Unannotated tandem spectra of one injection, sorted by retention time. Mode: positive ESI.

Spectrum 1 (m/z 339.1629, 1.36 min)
116.067 0.043; 130.096 0.025; 158.092 0.052; 165.050 0.028; 166.086 0.024; 175.118 1.000; 175.165 0.015; 176.120 0.101; 177.123 0.010; 296.166 0.013; 323.205 0.011; 339.165 0.443

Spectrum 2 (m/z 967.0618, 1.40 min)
175.117 0.032; 206.128 0.016; 227.932 0.036; 228.116 0.021; 238.960 0.019; 249.931 0.018; 250.915 0.029; 283.982 0.011; 330.953 0.015; 339.170 0.020; 416.056 0.012; 453.949 0.014; 458.940 0.012; 473.958 0.012; 503.965 0.014; 524.956 0.012; 553.997 0.011; 565.994 0.016; 658.981 0.018; 677.893 0.013; 677.978 0.036; 678.976 0.014; 695.993 0.023; 696.980 0.014; 789.984 0.103; 808.010 0.018; 843.046 0.015; 916.793 0.013; 921.757 0.018; 921.901 0.016; 922.012 1.000; 922.830 0.011; 923.005 0.217; 923.190 0.011; 924.014 0.031; 938.244 0.020

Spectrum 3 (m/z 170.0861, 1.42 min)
94.041 0.019; 105.020 0.022; 106.041 0.015; 107.049 0.026; 107.958 0.015; 116.069 0.030; 117.958 0.011; 130.007 0.011; 134.036 0.019; 135.042 0.036; 138.066 0.014; 158.092 0.049; 165.054 1.000; 166.057 0.178; 167.060 0.023; 167.972 0.013

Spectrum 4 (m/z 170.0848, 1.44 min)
91.055 0.080; 105.033 0.074; 116.070 0.110; 130.099 0.048; 135.044 0.071; 152.031 0.067; 158.092 0.096; 165.054 1.000; 166.057 0.118

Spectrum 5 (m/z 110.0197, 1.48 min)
82.998 0.375; 89.910 0.080; 97.000 0.381; 110.020 1.000

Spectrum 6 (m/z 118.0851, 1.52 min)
118.086 1.000; 118.119 0.105

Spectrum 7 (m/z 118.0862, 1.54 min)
103.956 0.110; 118.087 1.000

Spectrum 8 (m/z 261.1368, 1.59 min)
113.964 0.118; 136.920 0.167; 157.964 0.092; 166.977 0.019; 178.933 0.117; 186.070 0.088; 192.989 0.115; 196.920 0.104; 200.042 0.143; 203.079 0.143; 236.981 0.125; 244.958 0.136; 261.135 1.000

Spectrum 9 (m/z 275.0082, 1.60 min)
134.962 0.120; 159.096 0.125; 166.977 0.207; 183.172 0.129; 191.003 0.042; 206.818 0.106; 210.956 0.108; 220.968 0.116; 228.980 0.157; 233.982 0.727; 251.995 1.000; 252.992 0.104; 253.983 0.133; 259.197 0.137

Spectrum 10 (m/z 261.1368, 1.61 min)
86.094 1.000; 132.099 0.276; 134.048 0.806; 201.123 0.602; 216.966 0.143; 217.157 0.337; 244.135 0.959; 245.087 0.867; 246.036 0.296

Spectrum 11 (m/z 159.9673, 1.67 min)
97.966 0.369; 97.982 0.170; 99.913 0.051; 113.968 0.439; 132.957 0.211; 138.993 0.396; 141.933 0.092; 141.959 1.000; 142.959 0.189

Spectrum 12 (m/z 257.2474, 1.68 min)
133.078 0.324; 151.098 0.645; 160.111 0.290; 183.112 0.191; 202.010 0.313; 217.939 0.263; 237.219 0.401; 239.150 1.000; 240.162 0.267; 257.249 0.309

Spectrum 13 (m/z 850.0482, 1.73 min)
227.916 0.212; 229.123 0.149; 235.054 0.128; 320.922 0.183; 372.024 0.034; 460.951 0.115; 501.728 0.055; 505.192 0.236; 523.943 0.175; 580.807 0.115; 675.973 0.084; 681.419 0.136; 755.905 0.238; 760.414 0.199; 808.004 1.000; 808.982 0.115; 811.976 0.113; 815.864 0.094; 840.006 0.089; 850.038 0.333

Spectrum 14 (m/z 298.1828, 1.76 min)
208.128 0.194; 245.230 0.052; 251.156 0.148; 253.127 1.000; 257.235 0.176; 258.250 0.153; 262.062 0.267; 270.855 0.244; 298.181 0.617

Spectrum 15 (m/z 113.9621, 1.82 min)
90.949 0.286; 97.063 0.377; 113.963 1.000

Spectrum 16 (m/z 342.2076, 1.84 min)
175.090 0.133; 183.096 0.236; 198.907 0.183; 203.106 0.042; 224.030 0.183; 227.056 0.138; 236.137 0.183; 279.137 0.225; 296.035 0.220; 297.160 1.000; 298.172 0.215; 299.921 0.149

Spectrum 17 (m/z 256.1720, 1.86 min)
89.059 0.039; 133.083 0.110; 151.097 0.051; 177.109 0.049; 213.919 0.039; 221.137 0.019; 239.149 1.000; 239.198 0.064; 239.986 0.040; 240.154 0.181

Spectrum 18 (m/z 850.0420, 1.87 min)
226.100 0.216; 326.018 0.163; 339.937 0.110; 404.080 0.144; 420.189 0.194; 451.950 0.139; 455.067 0.168; 543.951 0.120; 564.949 0.218; 641.918 0.230; 659.023 0.146; 666.012 0.062; 675.978 0.225; 697.028 0.151; 703.764 0.070; 718.793 0.117; 808.003 1.000; 809.012 0.271; 815.016 0.031

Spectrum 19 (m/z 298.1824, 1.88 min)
89.062 0.111; 103.044 0.133; 109.105 0.140; 119.074 0.117; 131.066 0.148; 133.083 0.144; 147.067 0.019; 159.121 0.144; 164.045 0.150; 177.110 0.196; 195.120 0.046; 207.126 0.050; 208.128 0.076; 235.124 0.112; 253.127 1.000; 254.120 0.184; 254.142 0.140; 256.059 0.072; 257.245 0.277; 258.181 0.019; 258.233 0.066; 261.042 0.089; 261.916 0.079; 269.154 0.107; 279.136 0.082; 281.112 0.092; 283.173 0.863; 285.142 0.035; 286.226 0.117; 294.066 0.097; 298.185 0.974

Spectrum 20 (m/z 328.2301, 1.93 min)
96.958 0.084; 115.089 0.127; 133.086 0.192; 238.167 0.090; 247.759 0.053; 265.170 0.082; 267.232 0.043; 283.177 1.000; 283.231 0.130; 284.173 0.146; 285.196 0.078; 310.196 0.112; 311.132 0.031; 328.234 0.795

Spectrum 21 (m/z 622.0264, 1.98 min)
162.961 0.015; 225.989 0.016; 227.932 0.023; 229.918 0.024; 232.923 0.018; 243.939 0.032; 247.931 0.016; 262.161 0.021; 265.937 0.017; 268.948 0.024; 287.953 0.025; 288.933 0.021; 289.940 0.045; 290.921 0.048; 305.101 0.015; 305.947 0.017; 331.951 0.023; 336.942 0.021; 349.968 0.023; 351.955 0.032; 353.954 0.025; 384.915 0.015; 390.971 0.020; 393.959 0.027; 395.959 0.015; 413.982 0.020; 433.953 0.020; 455.170 0.018; 455.976 0.022; 468.887 0.015; 475.986 0.054; 504.856 0.019; 540.006 0.114; 560.208 0.020; 560.952 0.018; 622.028 1.000

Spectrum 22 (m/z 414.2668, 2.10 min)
84.043 0.058; 176.124 0.207; 193.036 0.046; 211.100 0.044; 220.147 0.035; 264.177 0.037; 294.175 0.061; 308.208 0.065; 338.927 0.025; 371.210 0.024; 386.252 0.027; 411.427 0.030; 411.862 0.016; 414.268 1.000

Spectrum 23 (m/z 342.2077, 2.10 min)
89.057 0.050; 103.035 0.155; 109.099 0.184; 116.068 0.184; 121.009 0.112; 121.029 0.201; 131.056 0.177; 163.100 0.164; 177.019 0.166; 245.982 0.147; 252.155 0.153; 263.149 0.147; 268.982 0.114; 279.168 0.206; 294.866 0.118; 297.023 0.127; 297.153 1.000; 298.153 0.256; 311.182 0.153; 316.916 0.147; 324.171 0.195; 327.155 0.133; 340.172 0.168; 342.211 0.258

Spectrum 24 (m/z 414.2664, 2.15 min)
85.085 0.198; 203.009 0.236; 207.929 0.038; 220.145 0.178; 250.917 0.138; 259.132 0.136; 264.177 0.170; 281.103 0.112; 285.152 0.136; 296.136 0.074; 335.188 0.128; 368.194 0.132; 372.936 0.094; 397.177 0.098; 399.199 0.112; 412.726 0.048; 414.268 1.000

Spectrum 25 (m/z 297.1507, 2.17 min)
89.057 0.161; 103.037 1.000; 103.074 0.143; 113.091 0.128; 133.090 0.192; 136.075 0.367; 137.080 0.255; 147.065 0.221; 163.102 0.132; 165.113 0.174; 171.106 0.150; 171.205 0.098; 175.095 0.334; 177.110 0.378; 178.092 0.118; 182.027 0.163; 187.059 0.166; 191.991 0.139; 195.121 0.099; 235.118 0.143; 236.122 0.081; 236.991 0.101; 239.238 0.110; 249.192 0.181; 251.147 0.090; 251.184 0.134; 252.160 0.078; 253.156 0.114; 254.131 0.123; 257.247 0.130; 269.161 0.141; 275.025 0.132; 278.132 0.128; 279.169 0.166; 295.160 0.222; 297.153 0.583

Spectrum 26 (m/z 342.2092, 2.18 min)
86.060 0.041; 103.038 0.042; 103.075 0.061; 120.080 0.038; 127.086 0.030; 131.071 0.036; 133.082 0.106; 147.066 0.093; 163.127 0.011; 165.115 0.047; 177.107 0.081; 177.122 0.052; 209.103 0.027; 222.109 0.049; 228.116 0.043; 251.147 0.057; 261.975 0.074; 274.127 0.036; 279.150 0.077; 279.995 0.047; 291.247 0.088; 297.154 1.000; 297.237 0.037; 298.154 0.143; 298.205 0.045; 299.163 0.028; 303.007 0.079; 306.199 0.029; 307.191 0.028; 321.092 0.020; 324.193 0.081; 325.122 0.033; 327.154 0.032; 327.200 0.028; 340.160 0.040; 342.214 0.882

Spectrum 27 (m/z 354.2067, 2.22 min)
116.068 0.299; 132.108 0.151; 158.063 0.102; 160.093 0.802; 160.162 0.132; 176.126 0.401; 193.058 0.266; 195.019 0.049; 204.120 1.000; 205.126 0.228; 220.166 0.157; 221.153 0.110; 228.082 0.088; 248.147 0.626; 291.141 0.146; 292.181 0.486; 310.186 0.684; 311.106 0.126; 324.065 0.104; 324.212 0.206; 326.208 0.352; 326.248 0.129; 327.230 0.206; 336.208 0.135; 337.216 0.266; 352.187 0.189

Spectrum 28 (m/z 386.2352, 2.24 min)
113.058 0.198; 130.045 0.210; 133.087 0.210; 163.083 0.122; 174.071 0.126; 175.094 0.161; 193.947 0.226; 195.122 0.130; 196.129 0.171; 218.022 0.108; 228.122 0.240; 234.070 0.126; 234.126 0.134; 235.104 0.106; 239.154 0.210; 294.191 0.106; 307.183 0.153; 341.181 0.967; 341.243 0.075; 341.777 0.081; 342.145 0.165; 346.426 0.043; 349.197 0.126; 350.198 0.155; 352.189 0.114; 354.235 0.157; 368.190 0.312; 368.237 0.487; 369.182 0.112; 370.145 0.118; 370.234 0.108; 384.341 0.024; 386.236 1.000

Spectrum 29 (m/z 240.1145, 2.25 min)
81.068 0.075; 83.085 0.076; 109.064 0.081; 116.073 0.426; 133.088 0.078; 135.044 0.061; 143.128 0.081; 158.092 0.315; 158.129 0.029; 165.051 1.000; 165.089 0.055; 166.056 0.146; 171.096 0.038; 177.081 0.052; 187.115 0.360; 188.121 0.069; 200.112 0.064; 206.070 0.142; 211.954 0.079; 233.068 0.057

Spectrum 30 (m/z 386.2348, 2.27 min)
103.035 0.342; 130.049 0.258; 133.087 0.247; 174.110 0.207; 177.122 0.437; 209.135 0.298; 221.109 0.273; 247.143 0.084; 247.934 0.156; 263.090 0.404; 291.054 0.287; 306.192 0.215; 317.037 0.287; 322.175 0.240; 323.169 0.407; 326.208 0.175; 329.230 0.309; 335.198 0.135; 340.195 0.244; 341.181 1.000; 350.185 0.225; 351.233 0.378; 354.213 0.095; 368.194 0.928; 368.230 0.695; 369.160 0.189; 369.231 0.273; 371.204 0.229; 384.217 0.269

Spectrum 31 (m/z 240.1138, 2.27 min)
105.031 0.138; 113.066 0.078; 116.087 0.110; 135.042 0.116; 136.045 0.097; 158.094 0.152; 165.053 1.000; 166.055 0.086; 181.983 0.104; 187.128 0.114; 188.154 0.094; 199.233 0.095; 223.099 0.091

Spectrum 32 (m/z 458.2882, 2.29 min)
109.064 0.632; 118.090 0.632; 121.100 0.662; 123.081 0.474; 128.070 0.466; 131.083 0.670; 132.089 0.338; 133.087 0.692; 150.125 0.369; 157.102 0.632; 161.093 0.624; 167.068 0.444; 171.114 0.760; 175.108 0.489; 177.093 0.384; 237.129 0.376; 238.142 0.617; 251.166 0.346; 257.150 0.421; 265.145 0.647; 274.188 0.609; 303.972 0.278; 309.210 0.564; 311.180 0.489; 311.684 0.632; 343.225 0.293; 350.156 0.346; 351.217 0.384; 369.202 0.557; 372.248 0.331; 377.179 0.429; 404.247 0.384; 413.261 0.361; 421.250 0.760; 425.511 1.000; 433.230 0.549

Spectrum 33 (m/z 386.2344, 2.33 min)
101.074 0.119; 198.889 0.057; 207.129 0.098; 210.113 0.072; 219.139 0.097; 235.112 0.112; 259.195 0.129; 276.180 0.146; 296.180 0.063; 297.151 0.047; 306.196 0.102; 322.179 0.062; 323.169 0.060; 341.137 0.073; 341.184 0.357; 342.183 0.059; 343.178 0.082; 350.220 0.376; 350.775 0.020; 351.214 0.092; 367.034 0.059; 367.206 0.086; 368.234 0.111; 369.180 0.072; 369.233 0.256; 384.210 0.086; 384.262 0.082; 386.238 1.000

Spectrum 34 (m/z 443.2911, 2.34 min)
160.098 0.208; 182.086 0.082; 204.117 0.235; 207.240 0.038; 209.090 0.089; 220.146 0.077; 235.094 0.078; 245.075 0.097; 248.150 0.227; 250.161 0.137; 252.953 0.138; 277.140 0.080; 292.181 0.157; 316.134 0.083; 322.175 0.042; 338.177 0.105; 341.215 0.063; 368.233 0.079; 370.244 0.086; 371.154 0.072; 380.228 0.128; 389.079 0.106; 398.238 1.000; 399.241 0.075; 400.246 0.075; 402.205 0.063; 402.762 0.056; 424.237 0.096; 426.225 0.055; 426.283 0.093; 427.141 0.129; 428.251 0.078; 440.247 0.107; 441.233 0.082; 441.337 0.043; 443.295 0.112

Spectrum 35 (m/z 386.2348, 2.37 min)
86.057 0.048; 103.036 0.033; 130.087 0.061; 133.087 0.074; 147.065 0.034; 177.982 0.042; 179.117 0.037; 207.119 0.035; 218.132 0.034; 225.126 0.036; 236.123 0.051; 242.199 0.047; 271.146 0.025; 273.105 0.029; 279.146 0.041; 291.989 0.031; 295.176 0.032; 323.164 0.051; 325.178 0.015; 326.214 0.021; 328.083 0.036; 339.202 0.054; 341.181 0.426; 342.180 0.092; 343.266 0.021; 354.206 0.008; 368.181 0.032; 368.233 0.080; 369.224 0.102; 370.230 0.015; 383.722 0.014; 384.212 0.026; 386.237 1.000

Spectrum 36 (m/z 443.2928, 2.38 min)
116.075 0.030; 120.064 0.028; 160.096 0.133; 175.094 0.034; 176.121 0.027; 190.102 0.020; 204.121 0.157; 205.125 0.032; 220.150 0.049; 232.118 0.026; 248.149 0.247; 249.146 0.021; 265.181 0.023; 271.055 0.032; 292.169 0.108; 295.184 0.015; 308.214 0.023; 311.135 0.016; 316.131 0.045; 322.177 0.048; 336.203 0.119; 366.211 0.021; 370.246 0.087; 371.242 0.035; 380.196 0.019; 380.235 0.036; 395.198 0.027; 398.237 1.000; 398.384 0.024; 398.838 0.027; 399.237 0.254; 400.237 0.075; 425.040 0.016; 428.251 0.044; 429.275 0.022; 441.273 0.021

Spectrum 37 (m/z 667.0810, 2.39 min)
97.066 0.078; 99.044 0.087; 105.058 0.118; 120.128 0.090; 123.078 0.076; 139.077 0.093; 141.094 0.076; 159.115 0.098; 166.004 0.108; 219.104 0.081; 223.103 0.093; 225.128 0.078; 229.161 0.107; 233.141 0.076; 245.128 0.078; 245.162 0.086; 270.166 0.106; 291.091 0.092; 329.206 0.104; 353.977 0.077; 356.202 0.077; 375.250 0.078; 390.240 0.102; 393.991 0.111; 421.737 0.078; 449.402 0.092; 455.238 0.088; 459.026 0.089; 459.286 0.084; 509.274 0.093; 527.341 0.084; 586.083 0.078; 607.870 0.087; 622.032 1.000; 628.711 0.081; 648.683 0.083

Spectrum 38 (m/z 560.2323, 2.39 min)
77.038 0.080; 91.053 0.064; 95.049 0.087; 95.087 0.093; 105.034 0.072; 107.079 0.078; 115.079 0.072; 148.118 0.065; 149.094 0.063; 159.118 0.085; 161.093 0.068; 175.121 0.083; 183.102 0.077; 189.097 0.062; 196.858 0.105; 217.120 0.065; 223.148 0.070; 243.140 0.081; 261.179 0.061; 271.096 0.096; 319.185 0.063; 327.172 0.069; 327.204 0.062; 359.224 0.061; 387.232 0.067; 389.201 0.071; 393.247 0.112; 452.813 0.065; 460.309 0.140; 480.274 1.000; 481.281 0.175; 482.287 0.068; 485.279 0.060; 526.319 0.065; 533.329 0.063; 556.046 0.075

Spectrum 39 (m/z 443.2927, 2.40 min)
116.070 0.036; 143.090 0.013; 160.095 0.058; 204.121 0.114; 204.153 0.024; 237.114 0.032; 243.111 0.015; 248.146 0.139; 249.149 0.015; 257.130 0.024; 264.180 0.019; 292.170 0.039; 293.179 0.014; 305.974 0.021; 317.112 0.015; 336.214 0.025; 337.206 0.017; 337.224 0.020; 350.867 0.024; 370.236 0.027; 371.247 0.017; 380.228 0.062; 381.232 0.021; 398.237 1.000; 398.290 0.041; 399.245 0.181; 399.307 0.022; 400.241 0.069; 401.232 0.018; 408.212 0.015; 409.238 0.020; 410.240 0.027; 426.253 0.026; 428.247 0.068; 441.241 0.016; 443.292 0.045

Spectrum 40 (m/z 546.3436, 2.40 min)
79.052 0.054; 81.031 0.056; 91.053 0.068; 105.067 0.057; 107.046 0.044; 109.848 0.046; 111.077 0.054; 165.070 0.049; 169.064 0.074; 169.099 0.091; 173.129 0.079; 175.111 0.080; 206.016 0.056; 213.123 0.053; 223.143 0.051; 229.120 0.069; 232.139 0.070; 237.171 0.055; 245.157 0.049; 249.160 0.053; 250.050 0.046; 262.142 0.055; 264.178 0.064; 269.114 0.047; 288.184 0.055; 291.161 0.046; 301.178 0.042; 305.218 0.044; 349.201 0.043; 351.211 0.043; 384.222 0.048; 396.256 0.100; 403.267 0.059; 445.253 0.043; 513.257 0.060; 546.347 1.000

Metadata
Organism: Homo sapiens
Mass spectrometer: maXis
Preparation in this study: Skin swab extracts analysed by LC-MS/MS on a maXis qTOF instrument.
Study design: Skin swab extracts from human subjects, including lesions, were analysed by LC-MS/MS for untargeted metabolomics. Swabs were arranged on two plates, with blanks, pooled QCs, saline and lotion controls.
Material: skin swab extract
Data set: skin swabs
